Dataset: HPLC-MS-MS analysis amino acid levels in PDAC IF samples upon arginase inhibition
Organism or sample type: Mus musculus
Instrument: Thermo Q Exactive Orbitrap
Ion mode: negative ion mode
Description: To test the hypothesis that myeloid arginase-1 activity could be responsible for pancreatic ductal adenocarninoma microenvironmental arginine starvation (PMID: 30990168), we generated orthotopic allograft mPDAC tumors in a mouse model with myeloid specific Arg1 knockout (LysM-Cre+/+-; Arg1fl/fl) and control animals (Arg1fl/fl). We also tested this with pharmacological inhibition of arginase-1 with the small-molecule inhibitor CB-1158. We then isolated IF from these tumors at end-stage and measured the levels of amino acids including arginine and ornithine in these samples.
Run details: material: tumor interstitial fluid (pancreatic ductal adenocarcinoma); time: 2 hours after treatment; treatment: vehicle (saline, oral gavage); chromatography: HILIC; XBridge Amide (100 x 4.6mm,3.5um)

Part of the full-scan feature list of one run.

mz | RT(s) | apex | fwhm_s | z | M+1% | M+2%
233.0304 | 617 | 2.8e4 | 42 | - | - | -
157.0441 | 617 | 2.2e4 | 44 | - | - | -
60.0344 | 617 | 1.6e4 | 25 | - | - | -
141.0636 | 619 | 2.3e5 | 4 | - | - | -
140.2395 | 619 | 1.3e5 | 6 | - | - | -
89.0560 | 619 | 1.2e5 | 27 | - | - | -
118.0413 | 619 | 3.0e4 | 53 | - | - | -
150.0021 | 619 | 2.3e4 | 114 | - | - | -
340.8405 | 619 | 2.1e4 | 10 | - | - | -
146.9659 | 620 | 3.4e5 | 12 | - | - | -
119.9470 | 620 | 2.3e5 | 47 | - | - | -
158.9256 | 620 | 8.3e4 | 12 | - | - | -
174.0020 | 620 | 8.0e4 | 9 | - | - | -
121.9440 | 620 | 7.7e4 | 80 | - | - | -
89.4172 | 620 | 4.3e4 | 9 | - | - | -
88.6348 | 620 | 4.0e4 | 9 | - | - | -
162.0492 | 620 | 2.2e4 | 71 | - | - | -
158.9119 | 622 | 2.3e5 | 24 | - | - | -
130.0919 | 622 | 3.1e4 | 28 | - | - | -
203.1036 | 622 | 3.0e4 | 16 | - | - | -
238.8917 | 622 | 2.5e4 | 16 | - | - | -
119.0728 | 622 | 2.4e4 | 57 | - | - | -
256.9613 | 622 | 2.3e4 | 15 | - | - | -
233.9242 | 622 | 2.0e4 | 16 | - | - | -
259.0223 | 622 | 1.7e4 | 15 | - | - | -
59.9996 | 622 | 1.5e4 | 27 | - | - | -
160.9115 | 623 | 2.2e5 | 212 | - | - | -
89.0220 | 623 | 1.9e5 | 13 | 1 | 8 | -
89.0480 | 623 | 8.4e4 | 7 | - | - | -
167.8777 | 623 | 8.0e4 | 61 | - | - | -
169.8777 | 623 | 5.9e4 | 77 | - | - | -
137.0246 | 623 | 5.1e4 | 39 | - | - | -
114.9364 | 623 | 4.7e4 | 21 | - | - | -
393.2782 | 623 | 3.1e4 | 12 | - | - | -
295.0257 | 623 | 3.0e4 | 18 | - | - | -
268.9014 | 623 | 2.7e4 | 12 | - | - | -
156.9175 | 623 | 2.1e4 | 47 | - | - | -
319.9923 | 623 | 1.9e4 | 42 | - | - | -
292.9459 | 623 | 1.7e4 | 15 | - | - | -
89.0353 | 625 | 5.4e4 | 26 | - | - | -
140.9834 | 625 | 2.8e4 | 10 | - | - | -
136.0995 | 625 | 2.6e4 | 35 | - | - | -
257.1145 | 625 | 1.6e4 | 10 | - | - | -
96.9601 | 625 | 1.6e4 | 12 | - | - | -
208.9859 | 626 | 1.6e5 | 77 | - | - | -
212.9266 | 626 | 8.7e4 | 10 | - | - | -
134.9502 | 626 | 5.0e4 | 10 | - | - | -
158.9393 | 626 | 4.9e4 | 22 | - | - | -
171.8743 | 626 | 2.7e4 | 18 | - | - | -
234.9210 | 626 | 2.5e4 | 7 | - | - | -
151.0515 | 626 | 2.1e4 | 85 | - | - | -
269.2486 | 626 | 2.0e4 | 48 | - | - | -
243.0986 | 626 | 1.5e4 | 13 | - | - | -
277.1811 | 626 | 1.5e4 | 10 | - | - | -
132.9529 | 628 | 1.6e5 | 10 | - | - | -
134.9487 | 628 | 3.7e4 | 47 | - | - | -
306.0770 | 628 | 2.1e4 | 16 | - | - | -
125.9001 | 629 | 4.2e4 | 21 | - | - | -
149.0608 | 629 | 2.3e4 | 111 | - | - | -
113.0359 | 629 | 1.9e4 | 25 | - | - | -
128.0529 | 629 | 1.9e4 | 25 | - | - | -
88.9375 | 629 | 1.7e4 | 17 | - | - | -
96.0092 | 629 | 1.6e4 | 27 | - | - | -
141.0370 | 631 | 1.3e5 | 7 | - | - | -
89.0346 | 631 | 7.8e4 | 7 | - | - | -
274.1409 | 631 | 2.8e4 | 28 | - | - | -
197.9705 | 632 | 2.7e4 | 57 | - | - | -
145.0872 | 632 | 2.1e4 | 18 | - | - | -
215.0329 | 634 | 1.6e5 | 9 | - | - | -
89.0480 | 634 | 9.6e4 | 9 | - | - | -
89.0155 | 634 | 6.6e4 | 18 | - | - | -
257.1759 | 634 | 1.8e4 | 8 | - | - | -
140.9719 | 635 | 1.3e5 | 14 | - | - | -
158.9954 | 635 | 3.3e4 | 17 | - | - | -
130.0925 | 635 | 2.9e4 | 86 | - | - | -
74.9621 | 635 | 2.9e4 | 66 | - | - | -
119.0393 | 635 | 2.2e4 | 14 | - | - | -
78.9593 | 637 | 1.4e5 | 91 | - | - | -
89.0021 | 637 | 9.8e4 | 15 | - | - | -
133.0408 | 637 | 1.8e4 | 17 | - | - | -
156.9377 | 637 | 1.7e4 | 91 | - | - | -
74.0249 | 638 | 6.5e5 | 53 | - | - | -
142.9987 | 638 | 1.1e5 | 55 | - | - | -
173.0092 | 638 | 9.2e4 | 116 | - | - | -
89.0437 | 638 | 6.2e4 | 9 | - | - | -
210.9830 | 638 | 5.9e4 | 77 | - | - | -
237.9889 | 638 | 4.4e4 | 63 | - | - | -
123.0564 | 638 | 2.3e4 | 92 | - | - | -
80.9172 | 638 | 1.9e4 | 22 | - | - | -
294.9605 | 638 | 1.6e4 | 38 | - | - | -
89.0383 | 640 | 3.6e4 | 12 | - | - | -
122.0856 | 641 | 5.4e5 | 34 | - | - | -
305.0233 | 643 | 6.1e5 | 6 | - | - | -
215.0328 | 643 | 3.8e5 | 6 | - | - | -
141.0125 | 643 | 2.9e5 | 9 | - | - | -
387.0265 | 643 | 1.8e5 | 8 | - | - | -
140.9554 | 643 | 1.3e5 | 21 | - | - | -
217.0299 | 643 | 1.2e5 | 6 | - | - | -
141.0803 | 643 | 1.1e5 | 15 | - | - | -
140.2409 | 643 | 6.6e4 | 9 | - | - | -
141.7996 | 643 | 6.6e4 | 8 | - | - | -
221.0307 | 643 | 6.5e4 | 8 | - | - | -
145.0617 | 643 | 4.4e4 | 71 | - | - | -
89.4170 | 643 | 4.2e4 | 9 | - | - | -
88.6351 | 643 | 3.8e4 | 9 | - | - | -
179.1053 | 643 | 2.8e4 | 26 | - | - | -
310.9024 | 643 | 2.1e4 | 27 | - | - | -
240.0806 | 643 | 1.6e4 | 21 | - | - | -
98.9718 | 644 | 6.0e5 | 21 | - | - | -
125.9001 | 644 | 3.9e4 | 15 | - | - | -
116.0675 | 644 | 1.7e4 | 22 | - | - | -
145.0144 | 646 | 4.3e4 | 85 | - | - | -
218.1115 | 646 | 1.6e4 | 50 | - | - | -
324.0833 | 647 | 3.1e4 | 40 | - | - | -
75.0283 | 647 | 1.6e4 | 64 | - | - | -
89.0347 | 649 | 4.9e4 | 23 | - | - | -
119.0171 | 652 | 7.2e5 | 11 | - | - | -
135.0300 | 652 | 1.1e5 | 54 | - | - | -
60.0197 | 652 | 3.0e4 | 9 | - | - | -
202.0263 | 652 | 2.0e4 | 26 | - | - | -
136.9459 | 652 | 1.7e4 | 27 | - | - | -
88.9937 | 653 | 9.8e4 | 31 | - | - | -
137.0245 | 653 | 3.8e4 | 11 | - | - | -
396.9838 | 653 | 2.4e4 | 62 | - | - | -
226.9965 | 655 | 3.0e5 | 75 | 1 | 8 | 33
168.0432 | 655 | 2.6e5 | 69 | - | - | -
243.0831 | 655 | 4.8e4 | 58 | - | - | -
125.9003 | 655 | 3.5e4 | 14 | - | - | -
214.9223 | 655 | 3.5e4 | 27 | - | - | -
194.9557 | 655 | 2.4e4 | 78 | - | - | -
203.0232 | 655 | 2.4e4 | 98 | - | - | -
292.8994 | 655 | 2.0e4 | 26 | - | - | -
298.9326 | 655 | 1.8e4 | 58 | - | - | -
356.1041 | 655 | 1.6e4 | 26 | - | - | -
314.9803 | 657 | 5.3e4 | 70 | - | - | -
99.9714 | 657 | 4.5e4 | 64 | - | - | -
132.9545 | 657 | 2.7e4 | 35 | - | - | -
228.0643 | 657 | 2.2e4 | 67 | - | - | -
200.9858 | 657 | 2.1e4 | 56 | - | - | -
117.9287 | 657 | 1.7e4 | 23 | - | - | -
109.0043 | 660 | 2.3e4 | 103 | - | - | -
100.0404 | 660 | 2.0e4 | 64 | - | - | -
226.0125 | 660 | 1.6e4 | 46 | - | - | -
158.9931 | 661 | 1.8e5 | 68 | - | - | -
89.0340 | 661 | 6.5e4 | 11 | - | - | -
114.9364 | 661 | 5.0e4 | 32 | - | - | -
89.0140 | 661 | 4.7e4 | 8 | - | - | -
137.8920 | 661 | 1.6e4 | 54 | - | - | -
73.0296 | 663 | 3.9e5 | 63 | 1 | 4 | -
100.9687 | 663 | 3.0e4 | 71 | - | - | -
96.9601 | 663 | 2.3e4 | 32 | - | - | -
119.0393 | 663 | 2.2e4 | 20 | - | - | -
122.9853 | 663 | 1.7e4 | 21 | - | - | -
136.1014 | 664 | 2.6e4 | 65 | - | - | -
97.9737 | 664 | 1.7e4 | 40 | - | - | -
119.0171 | 666 | 6.9e5 | 11 | - | - | -
141.0784 | 666 | 5.4e4 | 24 | - | - | -
122.0248 | 666 | 4.5e4 | 14 | - | - | -
154.9283 | 666 | 2.9e4 | 103 | - | - | -
114.9205 | 666 | 1.8e4 | 14 | - | - | -
292.9459 | 666 | 1.6e4 | 64 | - | - | -
202.0263 | 666 | 1.5e4 | 23 | - | - | -
89.0437 | 667 | 6.9e4 | 100 | - | - | -
89.0151 | 667 | 5.9e4 | 14 | - | - | -
125.9002 | 667 | 4.2e4 | 24 | - | - | -
140.9564 | 667 | 3.9e4 | 24 | - | - | -
140.9993 | 667 | 3.0e4 | 38 | - | - | -
222.9680 | 667 | 1.8e4 | 67 | - | - | -
304.2365 | 667 | 1.5e4 | 9 | - | - | -
60.0193 | 670 | 2.9e4 | 29 | - | - | -
242.0800 | 672 | 5.8e5 | 69 | - | - | -
141.0634 | 672 | 4.4e4 | 23 | - | - | -
180.8403 | 672 | 3.0e4 | 70 | - | - | -
285.2708 | 672 | 2.0e4 | 101 | - | - | -
223.9968 | 672 | 2.0e4 | 47 | - | - | -
135.0299 | 673 | 9.3e4 | 27 | - | - | -
89.0339 | 673 | 6.4e4 | 9 | - | - | -
194.9466 | 673 | 4.0e4 | 82 | - | - | -
174.9472 | 673 | 3.5e4 | 64 | - | - | -
202.9875 | 673 | 3.3e4 | 110 | - | - | -
120.0351 | 673 | 1.7e4 | 79 | - | - | -
234.0983 | 673 | 1.5e4 | 24 | - | - | -
122.0856 | 675 | 4.9e5 | 14 | - | - | -
158.9119 | 675 | 2.3e5 | 121 | - | - | -
142.9986 | 675 | 1.0e5 | 20 | - | - | -
89.0019 | 675 | 9.9e4 | 17 | - | - | -
140.9720 | 675 | 4.4e4 | 30 | - | - | -
270.7784 | 675 | 3.9e4 | 40 | - | - | -
268.7789 | 675 | 3.0e4 | 57 | - | - | -
178.8401 | 675 | 2.1e4 | 50 | - | - | -
116.0761 | 675 | 1.6e4 | 6 | - | - | -
114.9364 | 676 | 5.9e4 | 15 | - | - | -
340.0573 | 676 | 1.9e4 | 46 | - | - | -
127.9967 | 676 | 1.9e4 | 15 | - | - | -
128.0529 | 676 | 1.6e4 | 32 | - | - | -
218.0355 | 678 | 3.8e4 | 62 | - | - | -
198.9086 | 679 | 8.3e4 | 14 | - | - | -
89.0341 | 679 | 5.0e4 | 12 | - | - | -
119.0393 | 679 | 2.4e4 | 15 | - | - | -
270.9349 | 679 | 2.1e4 | 62 | - | - | -
